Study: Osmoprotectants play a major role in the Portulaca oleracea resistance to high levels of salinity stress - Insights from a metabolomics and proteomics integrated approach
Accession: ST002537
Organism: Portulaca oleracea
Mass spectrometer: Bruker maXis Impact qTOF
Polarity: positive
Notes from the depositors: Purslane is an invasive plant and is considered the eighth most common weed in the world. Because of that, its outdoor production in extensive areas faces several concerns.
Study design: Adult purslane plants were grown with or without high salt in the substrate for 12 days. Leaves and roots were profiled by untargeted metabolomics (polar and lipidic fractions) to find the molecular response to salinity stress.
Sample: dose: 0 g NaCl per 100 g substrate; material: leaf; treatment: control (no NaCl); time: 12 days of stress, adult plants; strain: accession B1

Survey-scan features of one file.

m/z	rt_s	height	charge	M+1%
482.405	27	9.4e2	-	-
341.302	27	9.0e2	-	-
510.848	27	8.6e2	-	-
317.281	28	7.9e2	-	-
372.320	29	1.2e3	-	-
752.036	29	8.1e2	-	-
306.852	30	8.4e2	-	-
505.854	31	9.2e2	-	-
461.362	32	1.0e3	-	-
339.344	32	1.0e3	-	-
360.323	32	9.6e2	-	-
468.389	32	8.6e2	-	-
294.207	32	1.2e3	-	-
306.142	34	1.3e3	-	-
325.200	34	1.0e3	-	-
306.894	34	9.4e2	-	-
321.315	34	8.9e2	-	-
681.495	35	8.0e2	-	-
489.805	35	1.0e3	-	-
550.629	35	7.8e2	-	-
752.037	36	1.3e3	-	-
287.236	36	9.4e2	-	-
430.912	36	8.9e2	-	-
432.281	36	8.3e2	-	-
867.621	36	9.3e2	-	-
457.261	37	1.6e3	-	-
307.299	37	9.8e2	-	-
642.467	38	8.7e2	-	-
926.165	38	9.0e2	-	-
315.156	39	1.5e3	-	-
758.884	39	1.5e3	-	-
438.380	39	8.2e2	-	-
510.848	39	8.0e2	-	-
441.298	40	1.5e3	-	-
325.200	41	9.2e2	-	-
839.100	41	9.1e2	-	-
336.928	41	9.0e2	-	-
372.886	41	8.4e2	-	-
371.228	42	9.0e2	-	-
308.193	42	8.4e2	-	-
